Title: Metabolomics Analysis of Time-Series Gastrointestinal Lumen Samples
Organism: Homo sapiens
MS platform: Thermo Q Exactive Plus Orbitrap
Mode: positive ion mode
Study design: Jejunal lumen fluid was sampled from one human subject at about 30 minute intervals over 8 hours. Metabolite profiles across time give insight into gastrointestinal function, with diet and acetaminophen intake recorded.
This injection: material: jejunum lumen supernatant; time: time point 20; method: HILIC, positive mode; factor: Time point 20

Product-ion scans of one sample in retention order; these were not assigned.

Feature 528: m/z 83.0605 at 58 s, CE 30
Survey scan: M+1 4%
- large [above 30% of base peak]: 83.061
- small [below 10%]: 56.050

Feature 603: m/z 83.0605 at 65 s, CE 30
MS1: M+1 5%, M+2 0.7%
- large [above 30% of base peak]: 83.061
- small [below 10%]: 56.050

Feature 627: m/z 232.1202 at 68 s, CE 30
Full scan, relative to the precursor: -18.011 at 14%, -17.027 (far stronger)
- large [above 30% of base peak]: 215.093; 159.031; 158.028; 141.001; 142.004
- medium [10-30%]: 199.241
- small [below 10%]: 230.048

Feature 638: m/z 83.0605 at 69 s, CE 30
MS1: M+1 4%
- large [above 30% of base peak]: 83.061
- small [below 10%]: 56.050

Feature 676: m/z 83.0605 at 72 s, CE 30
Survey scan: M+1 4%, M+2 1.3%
- large [above 30% of base peak]: 83.060
- small [below 10%]: 56.050

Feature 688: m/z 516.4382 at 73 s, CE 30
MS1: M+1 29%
- large [above 30% of base peak]: 81.070; 83.086; 173.134; 163.147; 209.177; 95.086; 346.154; 343.856; 259.018; 292.932

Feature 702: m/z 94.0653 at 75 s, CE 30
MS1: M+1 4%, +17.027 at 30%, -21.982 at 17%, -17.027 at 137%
- large [above 30% of base peak]: 94.065

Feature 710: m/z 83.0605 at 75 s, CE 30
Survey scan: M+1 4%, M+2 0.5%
- large [above 30% of base peak]: 83.061
- small [below 10%]: 56.050

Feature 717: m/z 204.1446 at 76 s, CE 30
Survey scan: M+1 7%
- large [above 30% of base peak]: 204.145
- medium [10-30%]: 144.104
- small [below 10%]: 51.034; 51.037

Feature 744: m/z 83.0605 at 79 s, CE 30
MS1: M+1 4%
- large [above 30% of base peak]: 83.061
- small [below 10%]: 56.050

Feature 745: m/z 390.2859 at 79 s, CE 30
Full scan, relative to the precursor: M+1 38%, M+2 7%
- large [above 30% of base peak]: 200.625; 100.198; 83.270; 64.367; 116.004; 99.064; 217.715; 126.542; 99.437; 63.821

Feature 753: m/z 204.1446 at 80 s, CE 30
- large [above 30% of base peak]: 204.145
- small [below 10%]: 144.104; 118.065; 185.084; 116.110
